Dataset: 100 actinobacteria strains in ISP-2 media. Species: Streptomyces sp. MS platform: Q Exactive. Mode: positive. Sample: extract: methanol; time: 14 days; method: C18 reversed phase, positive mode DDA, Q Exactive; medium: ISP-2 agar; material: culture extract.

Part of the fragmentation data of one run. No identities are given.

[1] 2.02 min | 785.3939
strong (>30%): 213.1599 230.1138 411.1878
medium (5-30%): 119.0816 185.1650 195.0766 212.1031 292.1293 293.1134 310.1397 314.2076 333.1083 394.1613 424.2555

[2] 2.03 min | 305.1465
strong (>30%): 112.0758 305.1484
medium (5-30%): 208.0969 259.1443 262.1552 288.1342
weak (<5%): 113.0791 146.0965 158.0926 162.0915 259.1561 287.1391

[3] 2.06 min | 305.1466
strong (>30%): 112.0757 305.1484
medium (5-30%): 208.0969 259.1443 262.1551 287.1392
weak (<5%): 113.0790 146.0965 158.0925 188.0706 259.1560 287.1720 288.1338

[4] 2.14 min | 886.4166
strong (>30%): 670.3410
medium (5-30%): 195.1128 227.1027 324.1556 409.2446 437.2399 522.2204 551.2822 653.3145 671.3445
weak (<5%): 296.1241 296.1613 573.2859 635.3018

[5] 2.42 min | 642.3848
strong (>30%): 197.1284 272.1606
medium (5-30%): 129.1023 169.1336 254.1500 273.1646 325.2234 343.2342 353.2183
weak (<5%): 155.1180 215.1394 229.1547 240.1344 371.2295

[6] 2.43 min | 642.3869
strong (>30%): 197.1285 272.1606
medium (5-30%): 129.1022 169.1337 229.1548 240.1343 254.1500 273.1643 325.2234 343.2344 353.2184
weak (<5%): 116.0707 175.1078 371.2294

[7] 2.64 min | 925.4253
strong (>30%): 288.1191 539.2462
medium (5-30%): 155.0817 225.1235 240.0979 258.1087 298.1033 315.1301 354.1660 464.2145 482.2250 521.2357 522.2174 540.2489

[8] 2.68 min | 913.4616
strong (>30%): 327.1664
medium (5-30%): 129.1022 229.1550 230.1133 263.1390 297.1560 325.1516 343.1613 396.1887 497.1987 568.2361 657.3196 667.3045 685.3142

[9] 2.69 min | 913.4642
strong (>30%): 327.1665
medium (5-30%): 129.1024 169.0971 229.1550 230.1138 263.1391 297.1559 310.1398 325.1507 396.1882 515.2091 586.2454 601.2820 685.3151

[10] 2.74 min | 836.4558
strong (>30%): 129.1023 551.2828 836.4522
medium (5-30%): 183.1497 228.1709 229.1549 436.2564 454.2666 529.2988 533.2727 552.2867 590.2946 608.3043 818.4418

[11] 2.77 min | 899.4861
strong (>30%): 211.1443 300.1920 315.1664 343.1614 440.2502 465.2094 483.2206 582.2892 600.2995
medium (5-30%): 183.1494 244.0930 384.1519 414.2353 501.2316

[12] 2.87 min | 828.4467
strong (>30%): 229.1548 244.0928 315.1664 343.1615 369.2134 384.1516 465.2098 483.2202 501.2307 582.2886 600.2990
medium (5-30%): 402.1621 414.2348 442.2296

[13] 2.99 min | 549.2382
strong (>30%): 273.1235 386.2076
medium (5-30%): 120.0807 129.1022 227.1181 233.1649 261.1596 263.1391 274.1281 369.1810 387.2116
weak (<5%): 340.2022 341.1858 373.1221

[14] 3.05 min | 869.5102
strong (>30%): 272.1605 467.2617 580.3456
medium (5-30%): 197.1286 368.1932 371.2289 410.2399 436.2554 481.2770 485.2724 535.3250 552.3508 562.3342 570.3621

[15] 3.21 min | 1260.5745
strong (>30%): 212.1031 327.1664 534.2194 916.4066 934.4132
medium (5-30%): 167.0816 310.1397 314.1498 440.2505 498.1988 516.2083 619.3091 647.3022 821.3304

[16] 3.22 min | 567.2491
strong (>30%): 273.1235 386.2077
medium (5-30%): 227.1180 274.1270 369.1811 387.2109
weak (<5%): 120.0808 340.2023 341.1863 370.1845 373.1216

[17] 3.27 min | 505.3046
strong (>30%): 120.0808 219.1494 247.1443 259.1654
medium (5-30%): 213.1599 220.1528 229.1548 248.1482 260.1688 326.2080 474.2097
weak (<5%): 233.1647 263.1392 360.2283

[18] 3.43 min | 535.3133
strong (>30%): 199.1806 233.1650 261.1599
medium (5-30%): 120.0808 200.1837 227.1756 234.1687 262.1638 273.1234 275.1603 291.1336
weak (<5%): 227.1177 404.2188 471.2608

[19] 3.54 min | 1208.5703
strong (>30%): 1208.5698
medium (5-30%): 512.2102
weak (<5%): 213.1238 328.1872 397.1849 399.2246 440.2246 684.1086 794.3453 798.5679 879.4308 890.4033 923.3044 1022.4938

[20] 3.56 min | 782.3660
strong (>30%): 233.1649 261.1598 266.0695 284.0799 386.2075
medium (5-30%): 120.0807 211.1440 227.1756 239.1390 273.1234 342.2388 368.1963 374.2439 409.1279

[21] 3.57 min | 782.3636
strong (>30%): 233.1649 261.1599 284.0800
medium (5-30%): 120.0808 211.1441 239.1390 266.0694 273.1236 340.2021 368.1977 374.2440 386.2080 409.1281 651.2700

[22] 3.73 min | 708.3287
strong (>30%): 210.0433 233.1651 261.1600
medium (5-30%): 120.0808 211.1443 239.1394 273.1237 335.0912 340.2020 374.2440 386.2077 447.1226 448.1750 595.2444

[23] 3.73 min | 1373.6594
strong (>30%): 212.1030 229.1550 440.2512
medium (5-30%): 167.0814 512.2096 516.2079 534.2194 553.3325 605.2571 647.3023 863.3759 916.4014 929.6559 943.3467

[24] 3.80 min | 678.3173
strong (>30%): 194.0483 219.1495 247.1444
medium (5-30%): 120.0809 211.1444 213.1598 239.1393 273.1237 319.0959 360.2286 372.1922 431.1276 502.2010 565.2338

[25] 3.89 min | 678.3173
strong (>30%): 120.0808 194.0482 219.1494 233.1651 247.1442 261.1599 319.0959 372.1921
medium (5-30%): 213.1600 273.1233 360.2284 386.2076 431.1270 565.2332

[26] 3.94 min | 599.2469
strong (>30%): 120.0808 185.1651 219.1495 243.1129 247.1443 271.1078 360.1914 388.1871 440.1585
medium (5-30%): 209.1286 213.1602 342.1816 370.1757 387.0956

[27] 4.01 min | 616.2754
strong (>30%): 120.0809 213.1599 233.1650 243.1130 261.1599 271.1079 339.0953 356.1973 373.1219 384.1923 402.2025 454.1741 483.2610
medium (5-30%): 316.1662

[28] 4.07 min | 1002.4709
strong (>30%): 340.2023 368.1972 383.1064 544.1746
medium (5-30%): 126.0550 255.1130 261.1603 273.1085 453.2861 468.1957 481.2808 496.1902 629.2654 657.2593

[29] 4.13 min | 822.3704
strong (>30%): 177.0330
medium (5-30%): 130.0501 149.0381 233.1649 261.1600 273.1233 288.0650 306.0756 386.2076
weak (<5%): 145.0610 231.0436 239.1392 245.1286 368.1978

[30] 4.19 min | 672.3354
strong (>30%): 271.1079
medium (5-30%): 120.0809 243.1131 272.1114 384.1920 496.2199
weak (<5%): 124.0392 199.1803 240.0981 377.1460 385.1959 411.1302 524.2150 654.3619

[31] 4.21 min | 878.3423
strong (>30%): 152.0568
medium (5-30%): 120.0808 233.1651 237.1235 243.1131 261.1599 271.1079 356.1972 374.2081 384.1922 402.2028 469.2812 497.2762
weak (<5%): 227.1755

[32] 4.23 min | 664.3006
strong (>30%): 219.1494 245.1286 247.1443 273.1235 372.1922
medium (5-30%): 120.0808 213.1598 239.1393 255.1129 326.1865 338.2075 354.1813 360.2286 485.2762

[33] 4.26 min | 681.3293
strong (>30%): 219.1494 245.1287 247.1443 273.1235 354.1815 372.1921
medium (5-30%): 120.0808 213.1599 239.1392 338.2076 360.2284 386.2077 439.2704 485.2765

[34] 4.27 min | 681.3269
strong (>30%): 247.1443 273.1236 354.1815 372.1924
medium (5-30%): 120.0808 213.1599 219.1495 239.1392 245.1287 255.1130 338.2076 360.2285 386.2081 485.2763

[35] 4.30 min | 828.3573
strong (>30%): 521.2736 699.3152 828.3572
medium (5-30%): 555.2612 700.3182 810.3464
weak (<5%): 522.2769 556.2642 735.3136 783.3387 811.3348

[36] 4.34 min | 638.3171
strong (>30%): 208.0605 243.1129 271.1077 356.1969 384.1918
medium (5-30%): 120.0807 209.1284 233.1649 237.1234 244.1167 247.1441 357.2007 469.2807 497.2759

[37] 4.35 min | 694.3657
strong (>30%): 261.1599 271.1078 399.1765 433.1608 462.2026 546.2448
medium (5-30%): 233.1650 343.1866 349.1188 368.1971 405.1667 434.2072 480.2137 547.2473

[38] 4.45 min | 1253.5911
strong (>30%): 233.1651 261.1600 360.1591
medium (5-30%): 199.1806 227.1755 247.0750 316.1660 359.1059 368.1972 374.2443 386.2080 472.1903 507.2269 620.3121

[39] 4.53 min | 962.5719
strong (>30%): 455.2656
medium (5-30%): 314.1864 328.2021 342.1815 356.1971 370.2128 427.2707 456.2687 493.2424
weak (<5%): 339.1706 342.2158 343.1849 371.2161 428.2741

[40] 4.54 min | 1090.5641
strong (>30%): 233.1650 261.1599 360.1590
medium (5-30%): 247.0748 273.1237 316.1663 359.1063 368.1978 374.2435 386.2076 444.1961 472.1895 507.2284 620.3112

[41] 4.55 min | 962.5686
strong (>30%): 455.2656
medium (5-30%): 314.1862 328.2022 342.1816 356.1972 370.2128 427.2707 456.2687 493.2424
weak (<5%): 339.1706 342.2150 343.1848 371.2160 428.2739

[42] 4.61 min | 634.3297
strong (>30%): 233.1650 247.1442 261.1599 386.2082
medium (5-30%): 120.0808 199.1806 219.1492 261.0909 273.1236 316.1661 340.2025 373.1217 458.2109 521.2432

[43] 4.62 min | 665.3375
strong (>30%): 233.1651 247.1443 261.1599 354.1814 373.1220 401.1170 472.1906
medium (5-30%): 120.0809 211.1443 219.1494 255.1129 360.2287 368.1973 486.2063

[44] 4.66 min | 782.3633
strong (>30%): 233.1650 261.1599
medium (5-30%): 120.0809 211.1443 239.1392 273.1237 284.0800 316.1659 340.2023 360.1590 374.2439 386.2077 503.1484 522.2120

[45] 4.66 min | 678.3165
strong (>30%): 233.1650 245.1286 261.1599 273.1235 386.2077
medium (5-30%): 120.0808 199.1805 227.1755 239.1392 255.1130 340.2023 352.2232 368.1971 499.2917

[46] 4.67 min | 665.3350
strong (>30%): 219.1494 247.1443 261.1599 354.1814 373.1219 401.1169 402.1698 472.1904
medium (5-30%): 211.1443 233.1651 255.1130 360.2284 368.1972 500.1851

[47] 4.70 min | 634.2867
strong (>30%): 211.1441 219.1493 247.1443 388.1539
medium (5-30%): 120.0808 185.1649 213.1597 233.1649 239.1391 261.1600 275.0697 359.1064 360.2279 387.1015

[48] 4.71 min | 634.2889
strong (>30%): 211.1442 219.1493 247.1442 388.1539
medium (5-30%): 120.0808 185.1649 213.1598 239.1391 261.1599 275.0697 359.1063 360.2281 387.1013 422.1383

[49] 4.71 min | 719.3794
strong (>30%): 219.1491 233.1649 235.1112 247.1442 261.1599 273.1241
medium (5-30%): 120.0808 221.0955 255.1132 287.1425 343.1317 372.1915 386.2078 538.3023

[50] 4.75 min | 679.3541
strong (>30%): 261.1599 340.2021 368.1971 373.1218 401.1168 486.2060
medium (5-30%): 211.1441 233.1649 239.1391 245.1285 255.1129 273.1234 453.2862 514.2006

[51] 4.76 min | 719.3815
strong (>30%): 120.0808 221.0958 233.1650 247.1444 261.1600 273.1238
medium (5-30%): 219.1493 235.1108 255.1129 316.1662 329.1160 368.1979 386.2079 444.1952

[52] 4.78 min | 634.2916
strong (>30%): 120.0808 211.1443 219.1494 233.1651 247.1444 261.1600 359.1062 387.1013 388.1537
medium (5-30%): 197.1286 239.1392 275.0697 394.1437 422.1381

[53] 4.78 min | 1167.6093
strong (>30%): 247.1443 360.2283 402.1697
medium (5-30%): 211.1442 219.1493 239.1393 261.1599 289.0853 401.1170 485.2766 500.1854 501.2376 535.2223 648.3068

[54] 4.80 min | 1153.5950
strong (>30%): 219.1493 247.1442 360.2283 402.1696 648.3065
medium (5-30%): 211.1441 239.1391 289.0854 401.1168 436.1539 472.1903 500.1854 501.2381 535.2221

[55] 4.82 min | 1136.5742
strong (>30%): 219.1494 247.1442 360.2283 401.1169 402.1696
medium (5-30%): 120.0808 211.1441 239.1390 261.1597 373.1217 436.1537 472.1899 500.1852 535.2225

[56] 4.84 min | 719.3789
strong (>30%): 233.1650 247.1443 261.1599
medium (5-30%): 120.0808 219.1494 221.0956 235.1113 239.1390 273.1243 316.1661 329.1169 343.1323 368.1968 386.2077

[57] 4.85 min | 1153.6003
strong (>30%): 233.1651 247.1443 261.1599 360.2285 388.1540 401.1171 402.1695 436.1539 486.2060 501.2380 514.2009 535.2220 549.2380 648.3065

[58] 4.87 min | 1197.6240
strong (>30%): 233.1650 261.1599 360.2284 388.1539 648.3064
medium (5-30%): 247.1442 401.1170 402.1696 485.2761 486.2060 501.2379 514.2008 535.2222 549.2378

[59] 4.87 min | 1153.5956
strong (>30%): 233.1649 261.1599 360.2282 388.1538 648.3066
medium (5-30%): 197.1285 225.1235 247.1442 401.1167 402.1694 486.2060 501.2379 514.2010 549.2382

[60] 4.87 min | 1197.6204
strong (>30%): 233.1649 261.1599 360.2284 388.1539 648.3064
medium (5-30%): 197.1285 225.1235 401.1168 402.1696 485.2762 486.2061 501.2381 514.2007 549.2379

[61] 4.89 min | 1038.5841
strong (>30%): 233.1649 261.1599 402.2026 515.2864
medium (5-30%): 120.0808 273.1445 277.1184 289.1183 355.1654 372.1921 376.1867 390.2025 489.2702 533.2968

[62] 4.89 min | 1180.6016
strong (>30%): 233.1649 261.1598 339.1704 360.2282 388.1537
medium (5-30%): 120.0807 197.1285 225.1234 367.1653 373.1219 401.1168 486.2056 497.2759 514.2005

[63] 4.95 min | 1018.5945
strong (>30%): 469.2812
medium (5-30%): 273.1234 328.2020 339.1704 340.1738 354.1812 356.1970 367.1653 372.1919 384.1919 384.2284 441.2861 470.2843 497.2761

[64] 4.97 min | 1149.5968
strong (>30%): 233.1649 261.1599 360.2282 372.1920 388.1538
medium (5-30%): 197.1285 225.1235 247.1441 273.1234 354.1814 401.1168 485.2759 514.2007 648.3070

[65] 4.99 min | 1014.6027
strong (>30%): 273.1235 354.1815 360.2284 372.1921 386.2078 485.2762
medium (5-30%): 239.1392 245.1286 247.1443 261.1598 338.2076 368.1971 439.2706 457.2810

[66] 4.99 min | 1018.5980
strong (>30%): 273.1235 339.1706 372.1920 386.2078 469.2813
medium (5-30%): 233.1649 245.1287 261.1599 340.1738 356.1972 367.1654 441.2863 470.2846 497.2767

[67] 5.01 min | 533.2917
strong (>30%): 233.1649 261.1598 339.1704 340.1738 356.1970
medium (5-30%): 120.0808 199.1805 243.1128 271.1077 328.2021 367.1652 441.2861 469.2812 470.2843

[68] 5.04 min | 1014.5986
strong (>30%): 245.1285 273.1234 354.1813 360.2283 372.1919 386.2076 485.2763
medium (5-30%): 247.1442 261.1598 338.2073 368.1972 439.2705 457.2808 467.2656

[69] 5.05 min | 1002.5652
strong (>30%): 273.1234 289.1183 372.1920 386.2077
medium (5-30%): 120.0807 245.1286 247.1442 261.1599 338.2074 354.1815 360.2282 368.1974 388.1868 485.2763

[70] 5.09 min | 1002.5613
strong (>30%): 233.1650 245.1286 247.1442 261.1599 273.1235 289.1184 372.1921 386.2077 402.2028
medium (5-30%): 120.0808 354.1818 360.2284 368.1969 485.2762

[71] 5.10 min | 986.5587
strong (>30%): 245.1288 273.1235 372.1921 386.2077
medium (5-30%): 120.0808 233.1652 247.1444 261.1600 274.1270 289.1184 338.2077 354.1814 360.2286 368.1971

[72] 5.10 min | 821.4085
strong (>30%): 193.0642 233.1651 261.1600 318.1122 691.3499
medium (5-30%): 120.0807 211.1442 300.1014 305.1170 316.1658 374.2442 386.2079 431.1958 803.4019

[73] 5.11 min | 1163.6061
strong (>30%): 233.1649 261.1600 374.2442 401.1172 402.1696
medium (5-30%): 120.0808 211.1443 239.1390 273.1236 368.1972 373.1217 386.2083 514.2014 549.2385

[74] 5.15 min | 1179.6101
strong (>30%): 233.1649 261.1599 374.2439 401.1170 402.1693 514.2010 549.2375
medium (5-30%): 316.1660 368.1970 373.1227 436.1538 486.2058 515.2527 662.3220

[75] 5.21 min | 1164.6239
strong (>30%): 233.1650 261.1599 402.1696
medium (5-30%): 120.0808 211.1442 239.1391 262.1635 289.0854 373.1217 374.2440 401.1169 436.1539 486.2057 549.2381

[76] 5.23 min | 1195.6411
strong (>30%): 233.1650 261.1599 374.2441 402.1698
medium (5-30%): 211.1442 239.1392 316.1657 401.1169 436.1539 486.2062 499.2916 514.2007 549.2377 662.3224

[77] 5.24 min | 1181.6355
strong (>30%): 233.1650 261.1599 374.2440 402.1696 549.2378
medium (5-30%): 211.1442 239.1391 316.1656 401.1168 436.1538 486.2059 514.2007 515.2535 662.3220

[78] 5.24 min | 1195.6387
strong (>30%): 233.1650 261.1599 374.2440 402.1696 549.2378
medium (5-30%): 211.1442 239.1391 386.2078 401.1168 436.1537 486.2062 499.2916 514.2007 662.3220

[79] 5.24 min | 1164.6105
strong (>30%): 233.1649 261.1599 374.2440 402.1695
medium (5-30%): 120.0807 211.1442 239.1391 289.0853 368.1971 373.1219 401.1167 436.1539 486.2060 549.2377

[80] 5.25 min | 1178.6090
strong (>30%): 233.1650 261.1599 374.2441 402.1696
medium (5-30%): 120.0807 211.1441 239.1392 373.1219 386.2077 401.1169 436.1539 486.2061 514.2006 549.2378

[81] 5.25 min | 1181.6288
strong (>30%): 233.1649 261.1598 374.2440 402.1695 549.2377
medium (5-30%): 211.1441 239.1391 316.1656 401.1167 436.1538 486.2059 514.2007 515.2532 662.3220

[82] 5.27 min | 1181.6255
strong (>30%): 233.1649 261.1598 374.2439 402.1695 549.2377
medium (5-30%): 211.1441 239.1390 316.1656 401.1168 436.1538 486.2058 514.2006 515.2532 662.3218

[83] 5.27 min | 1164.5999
strong (>30%): 233.1649 261.1598 402.1694
medium (5-30%): 120.0807 211.1441 239.1391 289.0853 373.1217 374.2439 401.1167 436.1539 486.2059 514.2007 549.2375

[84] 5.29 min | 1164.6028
strong (>30%): 233.1649 261.1599 402.1696
medium (5-30%): 120.0807 211.1442 239.1391 316.1656 373.1217 374.2440 401.1168 436.1538 486.2059 514.2009 549.2379

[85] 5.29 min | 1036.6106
strong (>30%): 120.0807 233.1649 261.1599 386.2076 390.2025 404.2181 471.2966 517.3019
medium (5-30%): 273.1233 277.1183 291.1339 358.2126 374.2440 499.2918

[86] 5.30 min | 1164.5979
strong (>30%): 233.1649 261.1598 374.2440 402.1695
medium (5-30%): 120.0808 211.1441 239.1391 289.0852 316.1658 373.1218 401.1167 436.1540 486.2060 549.2379

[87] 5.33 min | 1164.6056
strong (>30%): 233.1650 261.1599 374.2443 402.1696
medium (5-30%): 120.0807 211.1441 239.1391 289.0854 316.1658 373.1218 401.1171 436.1538 486.2054 549.2381

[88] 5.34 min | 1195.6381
strong (>30%): 233.1650 261.1598 374.2440 402.1696 549.2377
medium (5-30%): 211.1441 355.1660 386.2077 401.1175 436.1535 486.2063 499.2907 514.2006 662.3209

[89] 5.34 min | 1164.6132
strong (>30%): 233.1650 261.1599 402.1695
medium (5-30%): 120.0808 211.1441 239.1394 262.1634 316.1657 373.1225 374.2440 401.1169 436.1534 486.2056 549.2371

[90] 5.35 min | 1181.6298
strong (>30%): 233.1651 261.1599 374.2440 401.1170 402.1696 514.2008 549.2380
medium (5-30%): 211.1441 239.1393 368.1969 436.1541 486.2062 515.2533 662.3222

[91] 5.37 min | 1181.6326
strong (>30%): 233.1650 261.1600 374.2440 402.1696 549.2377
medium (5-30%): 211.1441 239.1391 368.1967 401.1169 436.1535 486.2061 514.2006 515.2529 662.3221
